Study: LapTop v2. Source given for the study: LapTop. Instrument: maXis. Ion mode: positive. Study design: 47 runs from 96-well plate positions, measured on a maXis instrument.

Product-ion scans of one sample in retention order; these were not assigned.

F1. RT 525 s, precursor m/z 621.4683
ions:
  619.4554: 100.0
  211.0932: 57.4
  433.3387: 29.5
  340.3512: 28.9
  619.5336: 22.0
  310.1723: 19.3
  434.3505: 18.8
  618.4266: 18.2
  363.2155: 16.7
  142.0328: 16.4

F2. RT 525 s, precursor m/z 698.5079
ions:
  226.9483: 100.0
  417.2250: 72.4
  696.5377: 50.7
  430.9151: 45.8
  311.2987: 37.9
  362.9806: 34.0
  362.9234: 32.5
  694.5014: 32.0
  696.9725: 32.0
  272.9882: 31.5

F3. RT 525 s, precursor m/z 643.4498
ions:
  233.0751: 100.0
  234.0795: 46.5
  641.4813: 14.9
  389.2225: 14.1
  385.2404: 12.8
  361.2260: 12.5
  289.1764: 11.3
  158.8914: 10.1
  641.5740: 9.0
  232.9048: 8.5

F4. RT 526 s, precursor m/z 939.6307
ions:
  683.3575: 100.0
  226.9515: 37.3
  497.3009: 34.9
  659.3561: 34.3
  778.5549: 27.4
  643.4227: 23.6
  935.6954: 23.1
  684.3704: 19.9
  936.9243: 19.7
  777.5480: 19.5

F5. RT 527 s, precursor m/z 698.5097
ions:
  226.9509: 100.0
  696.4626: 47.7
  695.4799: 41.0
  417.2205: 39.8
  561.4186: 27.1
  401.2224: 26.7
  632.5023: 26.3
  674.4614: 25.6
  691.8719: 25.6
  695.5309: 25.2

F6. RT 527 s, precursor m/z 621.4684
ions:
  619.4490: 100.0
  164.9218: 55.4
  362.2408: 55.4
  433.3451: 44.1
  211.0981: 42.6
  616.3575: 31.3
  174.1614: 28.4
  325.1889: 27.0
  341.3535: 25.1
  165.0793: 24.6

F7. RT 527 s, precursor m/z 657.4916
ions:
  401.2298: 100.0
  402.2312: 30.7
  404.2602: 7.8
  403.2415: 7.4
  544.4108: 6.9
  361.2337: 6.3
  345.2014: 6.0
  251.0874: 5.7
  302.2075: 5.6
  633.4329: 5.5

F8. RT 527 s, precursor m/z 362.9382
ions:
  158.9623: 100.0
  226.9517: 46.3
  243.0983: 42.7
  361.2375: 39.0
  249.1344: 26.6
  209.1112: 23.9
  108.9047: 21.6
  226.9890: 21.6
  361.1379: 20.6
  62.0938: 19.3

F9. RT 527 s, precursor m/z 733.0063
ions:
  698.4839: 100.0
  698.9873: 71.0
  699.4882: 40.5
  226.9511: 23.0
  699.9902: 21.0
  729.5248: 12.8
  362.9256: 10.5
  265.9650: 9.5
  694.7742: 9.4
  730.5373: 9.4

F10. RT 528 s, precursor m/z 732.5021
ions:
  698.4839: 100.0
  698.9901: 72.8
  699.4891: 36.6
  729.5303: 16.9
  699.9889: 12.3
  226.9508: 12.2
  730.5272: 9.7
  700.4825: 7.0
  688.4378: 6.7
  729.9637: 6.7

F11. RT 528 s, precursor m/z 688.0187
ions:
  685.4354: 100.0
  685.4980: 71.1
  686.4540: 37.3
  686.1365: 37.1
  401.2289: 33.3
  173.1543: 18.8
  231.1965: 18.0
  429.2772: 16.7
  686.0006: 14.9
  347.2155: 14.7

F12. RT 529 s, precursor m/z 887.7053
ions:
  885.5834: 100.0
  226.9521: 70.6
  885.6405: 61.8
  631.4084: 52.9
  629.4030: 51.8
  265.9677: 45.9
  884.6155: 45.3
  362.9244: 41.8
  403.2446: 40.6
  820.6349: 38.8

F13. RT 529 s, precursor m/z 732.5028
ions:
  698.4839: 100.0
  698.9876: 87.0
  699.4879: 39.0
  699.9920: 30.2
  226.9508: 18.4
  730.5347: 17.1
  700.4971: 9.9
  729.4677: 8.8
  362.9182: 7.5
  729.5201: 6.7

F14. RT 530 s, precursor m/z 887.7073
ions:
  265.9621: 100.0
  389.2240: 91.3
  605.9153: 88.0
  226.9481: 81.5
  632.4170: 81.5
  365.1355: 77.2
  630.4068: 77.2
  885.6008: 76.1
  631.4241: 75.0
  634.8644: 67.4

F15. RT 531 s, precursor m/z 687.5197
ions:
  685.4388: 100.0
  685.4933: 78.0
  173.1549: 51.7
  214.1570: 39.8
  401.2294: 39.3
  684.9723: 34.0
  684.4771: 32.1
  683.9612: 28.1
  226.9484: 27.1
  117.0929: 26.8

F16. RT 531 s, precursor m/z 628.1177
ions:
  345.2064: 100.0
  625.4810: 99.0
  226.9539: 74.0
  373.2303: 72.9
  111.1219: 70.8
  548.0173: 59.3
  625.4501: 56.2
  405.2758: 55.2
  624.6448: 55.2
  557.8839: 53.1

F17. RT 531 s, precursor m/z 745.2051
ions:
  743.5486: 100.0
  742.5353: 99.1
  226.9505: 86.8
  743.5280: 85.5
  741.5278: 68.5
  741.4883: 67.7
  741.5128: 57.8
  709.3752: 48.9
  265.9612: 37.9
  417.3382: 32.3

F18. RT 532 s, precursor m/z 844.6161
ions:
  842.5803: 100.0
  226.9538: 96.8
  841.5886: 90.5
  842.7215: 64.3
  671.4835: 58.7
  507.9061: 48.4
  311.0800: 46.8
  830.9344: 46.8
  820.2179: 43.6
  266.0152: 42.1

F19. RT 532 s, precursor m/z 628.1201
ions:
  226.9552: 100.0
  345.1952: 80.9
  347.2174: 75.7
  114.0782: 55.7
  219.0969: 53.9
  361.2363: 52.2
  625.9346: 52.2
  625.6642: 50.4
  622.0483: 49.6
  203.1472: 48.7

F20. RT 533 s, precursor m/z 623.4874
ions:
  211.0943: 100.0
  395.3648: 45.1
  396.3687: 42.1
  621.4603: 33.1
  621.5274: 29.3
  197.9737: 27.4
  620.4433: 23.3
  619.9122: 22.2
  381.2232: 21.4
  212.1006: 20.7

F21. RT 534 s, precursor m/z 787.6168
ions:
  785.5550: 100.0
  226.9524: 65.8
  784.5426: 63.2
  783.5397: 46.3
  529.3404: 37.7
  784.2053: 34.6
  784.3710: 33.3
  783.9008: 32.9
  406.3734: 28.1
  721.5157: 27.3

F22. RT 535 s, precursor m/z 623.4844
ions:
  211.0950: 100.0
  395.3648: 40.2
  212.0984: 22.4
  145.0971: 18.6
  396.3692: 18.4
  123.1139: 15.0
  159.1200: 14.8
  147.1177: 12.9
  149.1323: 12.0
  621.4738: 11.9

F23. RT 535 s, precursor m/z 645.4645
ions:
  233.0753: 100.0
  234.0800: 26.4
  389.2311: 24.9
  386.2488: 17.6
  211.0974: 16.8
  643.4674: 16.6
  642.4752: 14.6
  337.2111: 14.1
  147.1210: 13.6
  505.3776: 12.8

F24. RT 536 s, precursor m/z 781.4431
ions:
  233.0741: 100.0
  646.4581: 96.8
  777.5311: 92.2
  698.5026: 76.8
  779.5699: 65.2
  501.2791: 63.2
  777.5700: 52.2
  778.5333: 52.2
  129.9893: 46.5
  158.9843: 46.5

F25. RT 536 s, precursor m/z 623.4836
ions:
  211.0960: 100.0
  620.4920: 23.1
  145.0995: 20.6
  395.3743: 20.3
  621.4492: 20.3
  343.1859: 18.0
  171.1253: 16.6
  603.4029: 16.2
  396.3645: 15.5
  226.9511: 15.0

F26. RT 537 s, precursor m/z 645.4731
ions:
  645.4684: 100.0
  233.0765: 48.6
  643.4709: 23.4
  361.2334: 16.6
  389.2277: 14.5
  390.2351: 12.1
  643.4407: 12.1
  333.1779: 10.5
  643.9408: 10.5
  611.9226: 9.7

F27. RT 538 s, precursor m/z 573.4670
ions:
  261.1447: 100.0
  411.3560: 37.3
  412.3690: 31.2
  145.1094: 17.1
  571.5028: 16.1
  262.1483: 15.6
  114.1419: 15.4
  570.7179: 13.9
  197.7808: 13.7
  397.3523: 13.7

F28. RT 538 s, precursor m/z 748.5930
ions:
  709.3871: 100.0
  711.3739: 52.5
  745.5109: 52.0
  746.5493: 49.7
  745.8365: 44.3
  745.1835: 42.1
  304.9724: 33.9
  744.5120: 30.8
  746.0512: 30.8
  744.8313: 28.9

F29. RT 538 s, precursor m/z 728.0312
ions:
  262.2539: 100.0
  726.4926: 77.1
  724.5688: 66.5
  685.4364: 57.7
  593.4525: 57.3
  686.4448: 54.6
  698.4774: 51.5
  661.4438: 48.9
  723.5601: 39.7
  705.8128: 38.3

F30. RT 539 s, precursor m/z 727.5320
ions:
  685.4372: 100.0
  725.4902: 78.5
  705.8185: 51.7
  226.9512: 49.8
  698.4770: 48.3
  593.4605: 47.2
  262.2477: 46.4
  725.4143: 45.7
  686.4364: 44.9
  723.5720: 44.5

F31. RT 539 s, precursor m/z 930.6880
ions:
  928.6390: 100.0
  928.7003: 94.9
  927.6844: 80.1
  927.6212: 79.5
  226.9514: 64.8
  362.9355: 60.2
  265.9594: 42.3
  402.2146: 41.7
  603.4605: 37.8
  304.9676: 36.5

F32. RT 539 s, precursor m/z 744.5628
ions:
  265.9639: 100.0
  744.5538: 95.2
  742.5304: 58.3
  485.2881: 56.1
  226.9509: 53.9
  741.5322: 47.8
  469.9307: 36.8
  742.7440: 33.8
  362.9270: 33.3
  433.2159: 29.4

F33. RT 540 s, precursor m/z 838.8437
ions:
  226.9539: 100.0
  430.9145: 72.5
  362.9219: 50.2
  702.8676: 34.1
  634.8544: 30.4
  566.8851: 24.2
  498.8942: 20.8
  265.9609: 15.7
  835.5975: 15.7
  391.0465: 13.0

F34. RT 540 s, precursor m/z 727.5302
ions:
  685.4396: 100.0
  401.2353: 69.3
  706.4749: 53.7
  723.5710: 53.7
  723.5843: 49.4
  320.8681: 48.4
  686.4292: 48.4
  417.2611: 44.1
  725.4860: 44.1
  706.5918: 43.5

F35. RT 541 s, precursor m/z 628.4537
ions:
  625.4680: 100.0
  226.9540: 86.2
  610.1085: 77.4
  626.4768: 75.0
  624.9285: 68.5
  626.4244: 66.1
  625.4103: 59.7
  317.1721: 56.4
  112.0967: 48.4
  609.4169: 48.4

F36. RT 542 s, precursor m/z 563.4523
ions:
  226.9530: 100.0
  560.5249: 66.3
  158.9623: 56.7
  270.2439: 46.0
  281.2982: 43.4
  147.0803: 40.7
  379.2349: 39.8
  365.1519: 38.0
  291.8922: 37.2
  359.1763: 37.2

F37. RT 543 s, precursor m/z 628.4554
ions:
  625.4762: 100.0
  626.4885: 95.2
  347.2078: 72.1
  315.1558: 66.3
  317.1759: 63.5
  625.9285: 59.6
  339.0436: 55.8
  626.3301: 53.9
  159.1125: 52.9
  595.3951: 51.9

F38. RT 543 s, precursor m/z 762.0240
ions:
  727.5035: 100.0
  728.0048: 52.8
  728.5099: 28.7
  760.5220: 21.6
  759.5606: 18.1
  729.0257: 15.8
  758.5721: 15.7
  226.9508: 13.7
  729.5047: 13.6
  759.0421: 10.4

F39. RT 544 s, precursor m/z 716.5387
ions:
  712.9871: 100.0
  713.5496: 73.9
  714.5496: 73.0
  226.9519: 56.6
  173.1523: 45.1
  647.4855: 41.1
  200.9482: 36.7
  713.4750: 35.8
  304.9782: 31.4
  321.2138: 31.0

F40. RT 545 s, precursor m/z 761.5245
ions:
  727.5053: 100.0
  728.0103: 74.2
  728.5096: 43.9
  729.0225: 18.8
  758.5536: 10.4
  226.9537: 10.3
  362.9280: 10.0
  759.5337: 9.9
  759.5821: 9.6
  757.5682: 9.2

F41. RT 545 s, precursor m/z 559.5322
ions:
  233.1177: 100.0
  543.4050: 68.3
  263.1594: 56.5
  282.2759: 55.3
  277.1740: 54.1
  491.3232: 54.1
  515.7573: 50.6
  65.9553: 49.4
  202.8697: 45.9
  275.1812: 45.9

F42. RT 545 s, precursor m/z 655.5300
ions:
  158.9635: 100.0
  343.2216: 95.6
  226.9506: 86.9
  345.2050: 78.0
  84.9847: 62.7
  652.6967: 60.4
  225.1102: 58.2
  473.4387: 56.1
  375.2667: 53.9
  562.8698: 53.9

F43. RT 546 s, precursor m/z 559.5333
ions:
  233.1620: 100.0
  557.0392: 93.1
  277.1679: 86.2
  226.9527: 84.5
  356.0882: 77.6
  385.2567: 74.1
  532.5701: 72.4
  217.0793: 70.7
  158.9717: 69.0
  557.3536: 69.0

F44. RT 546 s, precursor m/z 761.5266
ions:
  727.5070: 100.0
  728.0108: 91.6
  728.5106: 39.8
  759.5375: 15.2
  729.0125: 14.9
  758.5648: 8.9
  226.9514: 7.6
  729.4980: 7.6
  759.5822: 6.8
  757.5091: 5.8

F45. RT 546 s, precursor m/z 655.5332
ions:
  361.2267: 100.0
  226.9534: 94.8
  345.1979: 93.5
  404.2918: 80.5
  158.9688: 77.9
  172.9825: 68.8
  653.9620: 68.8
  371.2259: 66.2
  211.1003: 64.9
  200.1455: 63.6

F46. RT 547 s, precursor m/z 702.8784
ions:
  226.9521: 100.0
  430.9103: 30.6
  362.9268: 27.3
  265.9602: 21.8
  158.9641: 20.3
  699.4958: 16.9
  700.4997: 15.3
  498.9016: 15.1
  129.9877: 14.1
  304.9669: 12.9

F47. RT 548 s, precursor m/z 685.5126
ions:
  401.2252: 100.0
  226.9534: 94.3
  681.9565: 65.3
  682.4641: 65.3
  158.9641: 64.5
  619.4914: 57.3
  187.0214: 56.4
  666.7911: 54.8
  683.9688: 54.0
  683.5150: 51.6

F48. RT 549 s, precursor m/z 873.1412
ions:
  226.9504: 100.0
  871.6396: 71.8
  362.9234: 59.7
  430.9203: 57.4
  869.6111: 33.1
  605.9237: 32.1
  129.9922: 31.5
  870.6377: 30.8
  265.9712: 28.9
  869.7135: 27.9

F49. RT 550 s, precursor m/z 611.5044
ions:
  609.9310: 100.0
  609.4012: 95.0
  593.3913: 76.3
  281.9449: 66.3
  609.5093: 66.3
  593.8952: 65.0
  219.0674: 63.8
  139.0764: 61.3
  327.1934: 60.0
  270.9810: 58.8

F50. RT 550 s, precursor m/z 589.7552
ions:
  587.5402: 100.0
  587.4702: 87.6
  307.0806: 47.6
  587.6215: 43.4
  278.1445: 41.4
  552.3926: 41.4
  249.9259: 34.5
  559.3974: 34.5
  184.1013: 33.8
  252.8804: 31.7

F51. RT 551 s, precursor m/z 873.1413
ions:
  870.6552: 100.0
  226.9505: 98.7
  871.6401: 93.1
  362.9296: 78.7
  129.9878: 60.0
  265.9631: 59.4
  430.9122: 52.5
  870.6178: 50.0
  401.9239: 48.7
  401.9355: 48.1

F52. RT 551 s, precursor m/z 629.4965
ions:
  317.1706: 100.0
  627.5121: 50.3
  226.9426: 46.3
  359.2396: 45.2
  317.2173: 43.4
  319.1794: 41.7
  627.4390: 40.0
  318.1742: 32.6
  53.0286: 32.0
  177.0178: 31.4

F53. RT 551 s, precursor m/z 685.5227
ions:
  401.2285: 100.0
  402.2318: 30.3
  403.2423: 13.2
  129.9865: 8.4
  681.5240: 8.3
  361.2323: 8.2
  226.9556: 8.1
  683.5222: 7.6
  158.9611: 6.8
  682.5283: 6.6

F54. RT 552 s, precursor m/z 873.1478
ions:
  870.6210: 100.0
  871.6461: 88.1
  226.9530: 86.8
  362.9275: 74.9
  401.9349: 68.2
  566.8749: 50.3
  869.6465: 50.3
  469.9297: 49.0
  870.5686: 49.0
  870.7136: 47.0

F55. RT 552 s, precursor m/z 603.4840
ions:
  347.2165: 100.0
  348.2229: 38.3
  265.9659: 35.9
  226.9456: 25.9
  319.1875: 24.0
  603.4916: 17.7
  109.1061: 16.6
  289.1425: 14.2
  601.4627: 14.0
  345.2369: 13.5

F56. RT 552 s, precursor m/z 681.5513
ions:
  401.2286: 100.0
  402.2363: 23.9
  399.2107: 18.6
  127.0390: 13.5
  317.2376: 13.5
  233.7695: 11.7
  304.9734: 10.6
  241.1823: 10.4
  365.1384: 10.4
  399.3025: 10.4

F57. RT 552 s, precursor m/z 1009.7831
ions:
  226.9503: 100.0
  158.9649: 48.9
  265.9661: 37.5
  1006.7104: 32.3
  362.9214: 29.4
  1007.7277: 21.3
  271.1153: 20.6
  1006.7614: 20.2
  401.9600: 19.8
  233.0799: 19.5

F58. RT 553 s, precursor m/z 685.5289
ions:
  401.2307: 100.0
  402.2343: 28.9
  683.5414: 18.1
  683.4838: 14.9
  226.9485: 14.6
  682.5424: 12.6
  129.9891: 11.2
  667.1397: 11.1
  682.5303: 11.1
  667.4647: 10.8

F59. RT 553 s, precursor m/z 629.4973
ions:
  317.1737: 100.0
  318.1757: 30.0
  319.1846: 28.3
  559.4147: 26.0
  159.9661: 18.9
  137.0972: 18.6
  331.1220: 18.6
  373.2669: 18.6
  626.4968: 18.2
  348.2189: 17.9

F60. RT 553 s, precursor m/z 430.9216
ions:
  158.9651: 100.0
  226.9521: 88.7
  365.1359: 22.0
  429.3197: 17.6
  90.9883: 15.1
  295.0358: 14.3
  363.2270: 13.0
  213.0114: 12.4
  323.1767: 12.4
  387.0619: 12.4

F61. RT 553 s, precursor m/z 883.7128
ions:
  881.6204: 100.0
  226.9515: 89.9
  362.9286: 79.7
  881.6592: 79.0
  881.6866: 63.8
  265.9595: 63.1
  270.9812: 61.6
  880.5884: 55.1
  430.9279: 50.0
  605.9111: 46.4

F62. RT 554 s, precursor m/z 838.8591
ions:
  430.9128: 100.0
  226.9519: 72.8
  362.9229: 68.1
  158.9629: 43.0
  566.8829: 40.4
  294.9360: 32.7
  227.9596: 29.5
  702.8817: 24.3
  537.9174: 21.9
  265.9618: 21.6

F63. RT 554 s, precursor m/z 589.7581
ions:
  587.4567: 100.0
  275.1512: 93.7
  586.2726: 79.8
  521.4071: 76.0
  586.8843: 72.2
  167.1040: 69.6
  137.0600: 68.3
  320.8654: 68.3
  522.4299: 68.3
  254.7274: 67.1

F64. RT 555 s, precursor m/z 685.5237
ions:
  401.2297: 100.0
  402.2298: 46.1
  683.4792: 31.2
  226.9617: 21.1
  683.5433: 19.8
  683.4407: 19.3
  430.9136: 19.0
  683.9984: 18.2
  395.3535: 15.9
  457.9559: 15.6

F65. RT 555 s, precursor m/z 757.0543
ions:
  727.5098: 100.0
  226.9506: 92.8
  753.5956: 68.8
  158.9632: 58.7
  755.5312: 55.1
  728.0123: 54.5
  754.5200: 52.1
  686.4678: 47.9
  362.9252: 43.1
  142.9232: 41.3

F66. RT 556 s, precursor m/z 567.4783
ions:
  226.9516: 100.0
  158.9648: 43.5
  156.1561: 25.0
  129.9868: 24.1
  206.2485: 23.6
  197.9768: 23.1
  565.9026: 21.8
  215.0772: 21.3
  547.3058: 21.3
  223.8082: 20.4

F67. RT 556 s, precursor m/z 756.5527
ions:
  753.5620: 100.0
  754.5583: 97.6
  226.9526: 83.9
  622.5002: 58.1
  362.9253: 54.9
  724.5294: 51.6
  265.9604: 50.8
  226.8949: 50.0
  227.9685: 47.6
  408.2521: 47.6

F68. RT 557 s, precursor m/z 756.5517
ions:
  226.9498: 100.0
  754.5118: 99.3
  753.6031: 79.0
  727.5069: 71.8
  265.9613: 66.7
  728.4467: 61.6
  739.0639: 57.3
  365.1381: 55.1
  686.4681: 52.2
  742.7654: 50.7

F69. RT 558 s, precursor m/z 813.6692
ions:
  811.5901: 100.0
  811.5470: 89.8
  469.9151: 83.7
  226.9525: 68.7
  265.9631: 68.0
  810.0800: 54.5
  362.9287: 48.3
  810.5944: 42.2
  158.9607: 41.5
  639.0859: 40.8

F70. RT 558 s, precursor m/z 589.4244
ions:
  261.1481: 100.0
  587.4285: 85.8
  587.4681: 84.1
  226.9489: 74.1
  303.1916: 74.1
  181.0785: 65.8
  207.1260: 65.0
  230.9930: 50.0
  514.4388: 50.0
  304.1931: 48.3

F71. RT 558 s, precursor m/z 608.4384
ions:
  129.9886: 100.0
  226.9539: 100.0
  590.0599: 87.5
  605.4611: 87.5
  265.9592: 85.0
  606.4952: 82.5
  249.0589: 73.8
  542.3939: 65.0
  483.2322: 62.5
  606.4336: 60.0

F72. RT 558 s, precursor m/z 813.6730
ions:
  226.9458: 100.0
  501.2815: 82.7
  158.9673: 76.3
  362.9274: 72.7
  503.2976: 62.7
  265.9637: 58.2
  129.9871: 56.3
  337.1668: 56.3
  529.3264: 53.6
  809.4466: 50.9

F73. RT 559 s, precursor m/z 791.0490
ions:
  756.5273: 100.0
  757.0300: 79.0
  226.9527: 56.6
  788.5558: 35.0
  758.0364: 31.6
  757.5241: 23.1
  787.5781: 17.8
  498.9168: 17.4
  756.6003: 16.1
  265.9579: 15.5

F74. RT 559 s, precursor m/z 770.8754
ions:
  226.9518: 100.0
  158.9629: 40.6
  362.9213: 32.7
  430.9134: 26.0
  265.1401: 16.6
  284.9948: 14.7
  126.0680: 14.3
  227.9562: 13.8
  545.3760: 13.4
  744.6857: 13.1

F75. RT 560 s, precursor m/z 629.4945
ions:
  317.1733: 100.0
  318.1773: 21.3
  626.5130: 15.6
  627.5046: 12.3
  345.2002: 11.7
  265.9602: 11.4
  369.2667: 10.8
  347.2196: 9.9
  626.7542: 9.1
  387.2811: 8.7

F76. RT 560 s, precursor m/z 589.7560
ions:
  587.4135: 100.0
  587.4628: 76.4
  587.9046: 68.8
  587.5421: 50.7
  261.1481: 47.9
  506.6836: 39.6
  263.1506: 37.5
  559.8351: 36.8
  107.9626: 35.4
  265.9687: 32.6

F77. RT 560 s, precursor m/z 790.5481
ions:
  757.0305: 100.0
  756.5282: 95.3
  757.5350: 48.0
  787.5695: 48.0
  758.0412: 31.3
  788.5908: 28.8
  226.9496: 24.1
  362.9176: 23.0
  758.5248: 16.9
  723.5978: 16.7

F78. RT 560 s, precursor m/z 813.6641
ions:
  226.9536: 100.0
  811.5944: 99.2
  812.0464: 63.0
  661.4485: 62.2
  158.9596: 60.6
  491.3669: 58.3
  811.9047: 52.0
  810.5624: 44.9
  129.9871: 44.1
  513.2355: 44.1

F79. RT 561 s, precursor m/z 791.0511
ions:
  756.5300: 100.0
  757.0284: 69.0
  757.5289: 46.3
  226.9537: 20.9
  758.0290: 18.7
  788.5663: 18.5
  265.9633: 13.7
  758.5345: 10.1
  430.9155: 7.7
  486.9124: 7.6

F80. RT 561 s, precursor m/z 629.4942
ions:
  317.1721: 100.0
  226.9491: 21.0
  627.4507: 19.6
  626.4861: 18.3
  375.2503: 16.9
  129.9834: 14.7
  109.1001: 14.2
  347.2178: 13.9
  90.9771: 13.6
  625.4978: 13.6

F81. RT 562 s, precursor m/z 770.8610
ions:
  226.9536: 100.0
  362.9266: 43.5
  158.9657: 35.6
  430.9190: 33.5
  265.9607: 33.3
  294.9350: 32.7
  498.8961: 32.5
  262.2600: 30.4
  573.5480: 28.1
  566.8975: 23.8

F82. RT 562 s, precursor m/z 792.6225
ions:
  756.5315: 100.0
  757.0323: 60.6
  757.5359: 31.2
  758.0295: 18.0
  482.3054: 15.5
  226.9484: 14.0
  758.5162: 12.5
  381.2974: 11.5
  513.3130: 11.2
  129.9968: 10.9

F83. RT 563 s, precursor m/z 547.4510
ions:
  263.1607: 100.0
  224.9371: 10.5
  105.0790: 9.8
  197.9600: 9.4
  311.2487: 8.8
  85.9093: 8.6
  208.9705: 8.6
  53.0214: 8.4
  371.1609: 8.2
  298.3528: 8.0

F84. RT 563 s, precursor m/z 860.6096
ions:
  792.5938: 100.0
  793.5994: 47.8
  226.9526: 35.4
  858.6694: 23.0
  857.6722: 18.4
  794.6020: 13.4
  265.9634: 12.4
  786.6124: 12.2
  814.5852: 12.2
  777.1871: 11.3

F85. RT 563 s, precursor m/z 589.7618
ions:
  275.1609: 100.0
  587.4542: 63.0
  587.4090: 56.5
  587.5491: 56.5
  587.4977: 45.5
  587.9262: 38.0
  586.9280: 35.0
  333.2038: 34.5
  586.3597: 29.0
  252.8789: 24.0

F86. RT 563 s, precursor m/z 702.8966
ions:
  226.9519: 100.0
  158.9657: 45.1
  700.5081: 14.4
  699.5145: 12.0
  294.9424: 11.2
  645.3687: 11.2
  362.9175: 11.1
  647.3765: 11.1
  561.3656: 9.7
  144.9343: 9.0

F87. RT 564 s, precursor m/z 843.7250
ions:
  433.3441: 100.0
  434.3457: 29.2
  839.6650: 20.8
  226.9472: 16.1
  158.9637: 12.5
  435.3469: 11.1
  841.6173: 10.7
  452.3554: 9.5
  757.0359: 8.7
  265.9558: 8.6

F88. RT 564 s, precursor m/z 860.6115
ions:
  792.5942: 100.0
  793.5920: 45.4
  857.6748: 39.3
  858.6688: 29.8
  226.9478: 20.0
  857.6035: 17.0
  794.6047: 13.7
  825.0566: 12.8
  838.5864: 12.4
  601.4313: 12.2

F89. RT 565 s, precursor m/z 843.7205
ions:
  433.3439: 100.0
  158.9652: 29.4
  840.6591: 28.6
  841.6568: 26.9
  434.3453: 26.7
  362.9283: 25.8
  841.6328: 25.8
  226.9523: 23.9
  757.0297: 22.8
  451.3598: 21.7

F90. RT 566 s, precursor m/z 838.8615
ions:
  430.9107: 100.0
  226.9526: 95.8
  433.3428: 59.9
  362.9248: 54.9
  702.8676: 28.5
  566.8855: 27.6
  265.9671: 24.8
  835.5591: 24.1
  757.0341: 23.6
  498.9051: 20.0

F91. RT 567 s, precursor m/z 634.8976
ions:
  158.9634: 100.0
  226.9496: 99.7
  265.9650: 27.3
  283.2621: 18.0
  149.1322: 17.8
  362.9279: 15.8
  524.3915: 15.8
  632.6776: 15.6
  608.0424: 15.3
  281.0175: 15.0

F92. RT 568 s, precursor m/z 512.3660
ions:
  257.2218: 100.0
  303.1140: 98.3
  506.9656: 94.8
  243.9420: 89.5
  509.3325: 80.7
  395.8000: 79.0
  129.9877: 77.2
  75.0129: 75.4
  158.9642: 75.4
  149.1613: 73.7

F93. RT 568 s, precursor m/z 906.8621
ions:
  226.9498: 100.0
  362.9289: 46.3
  430.9110: 41.9
  265.9648: 35.8
  566.8892: 30.7
  873.1171: 28.6
  294.9406: 22.2
  634.8590: 20.8
  702.8508: 20.8
  873.6099: 18.4

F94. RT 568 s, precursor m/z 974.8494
ions:
  226.9506: 100.0
  362.9248: 47.1
  430.9126: 45.1
  158.9653: 33.5
  498.9052: 22.9
  431.9301: 20.3
  265.9591: 19.9
  197.9720: 17.5
  972.6966: 17.3
  717.3684: 14.7

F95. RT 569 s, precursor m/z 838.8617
ions:
  226.9523: 100.0
  430.9163: 61.2
  362.9260: 57.6
  566.8896: 37.1
  158.9646: 19.6
  702.8612: 18.5
  836.5925: 17.7
  294.9390: 15.4
  498.9059: 15.4
  634.8732: 14.3

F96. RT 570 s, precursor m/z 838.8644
ions:
  226.9523: 100.0
  158.9633: 58.0
  362.9265: 43.2
  430.9101: 21.5
  363.9332: 20.0
  265.9613: 12.6
  836.5891: 11.7
  294.9364: 11.1
  227.9515: 10.2
  835.5836: 8.3

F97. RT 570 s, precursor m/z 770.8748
ions:
  226.9504: 100.0
  158.9661: 53.0
  362.9269: 33.8
  513.3184: 11.7
  430.9107: 9.7
  181.9598: 9.2
  485.2881: 9.2
  122.0943: 8.9
  516.3351: 8.7
  487.6666: 8.3

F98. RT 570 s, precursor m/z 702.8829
ions:
  226.9522: 100.0
  362.9264: 45.8
  430.9158: 45.2
  294.9392: 20.5
  158.9644: 19.9
  227.9522: 13.9
  431.9160: 13.2
  498.9062: 9.1
  566.8907: 9.0
  699.5246: 8.1

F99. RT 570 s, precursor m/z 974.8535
ions:
  430.9118: 100.0
  226.9506: 61.1
  362.9235: 56.8
  498.9057: 47.3
  566.8832: 40.6
  702.8730: 26.8
  770.8467: 22.7
  971.7009: 19.9
  770.8982: 16.2
  401.9400: 16.0

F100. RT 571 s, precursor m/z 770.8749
ions:
  226.9523: 100.0
  158.9636: 48.9
  430.9165: 32.2
  362.9234: 30.3
  262.2574: 19.9
  265.9588: 18.8
  485.2831: 18.1
  767.5595: 11.1
  498.9027: 10.4
  226.9812: 9.2

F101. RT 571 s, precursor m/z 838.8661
ions:
  226.9523: 100.0
  430.9127: 84.8
  362.9265: 64.8
  566.8809: 32.0
  498.8961: 19.2
  634.8748: 19.2
  294.9400: 11.8
  265.9630: 10.7
  158.9696: 9.6
  499.9083: 9.0

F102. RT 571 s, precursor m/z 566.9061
ions:
  226.9514: 100.0
  158.9651: 48.8
  310.3076: 13.5
  227.0237: 10.1
  228.9814: 9.7
  229.9574: 9.5
  184.8874: 9.1
  230.9265: 9.1
  185.9652: 8.5
  301.1335: 8.5

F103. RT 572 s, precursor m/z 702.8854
ions:
  226.9524: 100.0
  362.9258: 29.2
  430.9146: 24.0
  158.9619: 8.4
  294.9396: 8.2
  227.9541: 6.6
  265.9672: 5.5
  228.9587: 5.1
  566.9012: 5.1
  700.5625: 4.3

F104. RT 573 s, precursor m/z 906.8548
ions:
  226.9510: 100.0
  362.9225: 57.7
  158.9637: 46.0
  294.9409: 21.7
  430.9099: 15.2
  226.9831: 11.4
  320.8606: 9.3
  873.6291: 8.5
  265.9630: 8.4
  129.9944: 7.5

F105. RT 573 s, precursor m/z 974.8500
ions:
  226.9525: 100.0
  362.9258: 76.3
  158.9654: 37.1
  430.9102: 37.1
  294.9364: 17.3
  498.8914: 15.0
  566.8884: 13.0
  453.2013: 9.2
  265.9604: 9.1
  911.9475: 9.1

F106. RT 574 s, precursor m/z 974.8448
ions:
  226.9518: 100.0
  362.9258: 32.9
  158.9634: 20.4
  430.9107: 14.1
  498.9212: 8.8
  566.8958: 8.2
  431.9249: 7.2
  286.9913: 5.9
  567.9159: 5.4
  171.9090: 5.3

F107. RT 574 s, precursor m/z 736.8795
ions:
  226.9517: 100.0
  362.9269: 57.8
  430.9132: 44.0
  430.9181: 39.1
  158.9635: 38.4
  566.8884: 28.8
  227.9513: 20.2
  603.5193: 16.3
  733.5809: 14.9
  364.9228: 13.6

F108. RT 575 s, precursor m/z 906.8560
ions:
  226.9528: 100.0
  430.9153: 72.6
  362.9272: 58.2
  498.8973: 39.3
  566.8856: 38.8
  634.8722: 37.7
  702.8615: 31.9
  158.9630: 30.0
  294.9341: 20.2
  770.8471: 19.7

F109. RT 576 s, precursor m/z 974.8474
ions:
  226.9518: 100.0
  362.9274: 34.4
  430.9150: 29.5
  158.9637: 26.3
  294.9362: 12.0
  498.9009: 7.0
  634.8762: 6.0
  286.9889: 4.6
  227.9532: 4.2
  566.8841: 4.1

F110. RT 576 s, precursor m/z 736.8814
ions:
  226.9517: 100.0
  430.9135: 47.8
  362.9250: 33.6
  158.9633: 27.8
  498.9031: 24.4
  265.9616: 17.1
  566.8892: 13.5
  702.8628: 12.6
  218.9260: 11.4
  227.9543: 11.4

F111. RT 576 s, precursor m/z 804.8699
ions:
  226.9514: 100.0
  430.9106: 39.3
  362.9255: 35.7
  431.9172: 13.7
  634.8774: 12.9
  498.9027: 12.8
  566.8904: 11.6
  294.9384: 11.5
  227.9562: 9.1
  158.9640: 8.9

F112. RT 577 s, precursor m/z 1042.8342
ions:
  430.9126: 100.0
  226.9526: 98.5
  362.9264: 55.1
  770.8510: 54.6
  498.9024: 50.8
  566.8857: 40.9
  702.8653: 40.0
  634.8760: 37.6
  906.8205: 32.8
  158.9638: 19.0

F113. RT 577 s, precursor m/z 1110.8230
ions:
  226.9517: 100.0
  430.9148: 38.2
  362.9249: 32.3
  498.8974: 22.2
  566.8885: 12.5
  702.8654: 11.8
  294.9384: 11.1
  634.8732: 11.1
  158.9653: 10.7
  227.9547: 6.2

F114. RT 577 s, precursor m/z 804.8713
ions:
  226.9520: 100.0
  430.9131: 48.7
  158.9643: 45.8
  362.9289: 41.3
  634.8771: 30.6
  294.9395: 18.0
  702.8621: 17.3
  498.9046: 14.6
  566.8871: 12.2
  227.9549: 10.0

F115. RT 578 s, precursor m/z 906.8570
ions:
  226.9508: 100.0
  362.9264: 64.4
  430.9116: 54.2
  566.8889: 42.7
  498.9007: 31.9
  158.9633: 23.8
  770.8566: 23.5
  634.8780: 22.4
  294.9372: 20.3
  702.8626: 18.8

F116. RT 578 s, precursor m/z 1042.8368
ions:
  226.9518: 100.0
  430.9147: 67.5
  566.8867: 48.7
  362.9265: 42.7
  498.9019: 32.7
  634.8770: 31.0
  702.8621: 28.6
  838.8444: 21.2
  770.8511: 20.4
  906.8276: 20.4

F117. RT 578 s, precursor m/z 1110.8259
ions:
  226.9518: 100.0
  430.9160: 82.3
  362.9279: 75.8
  838.8364: 63.6
  566.8869: 54.8
  634.8745: 45.2
  702.8536: 38.4
  498.9028: 36.9
  770.8530: 32.0
  974.8103: 27.1

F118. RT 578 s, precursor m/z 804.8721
ions:
  226.9508: 100.0
  430.9163: 51.9
  362.9268: 49.9
  158.9625: 29.7
  498.8932: 21.6
  566.8905: 18.5
  702.8596: 16.6
  634.8809: 11.3
  431.9124: 10.0
  294.9350: 9.4
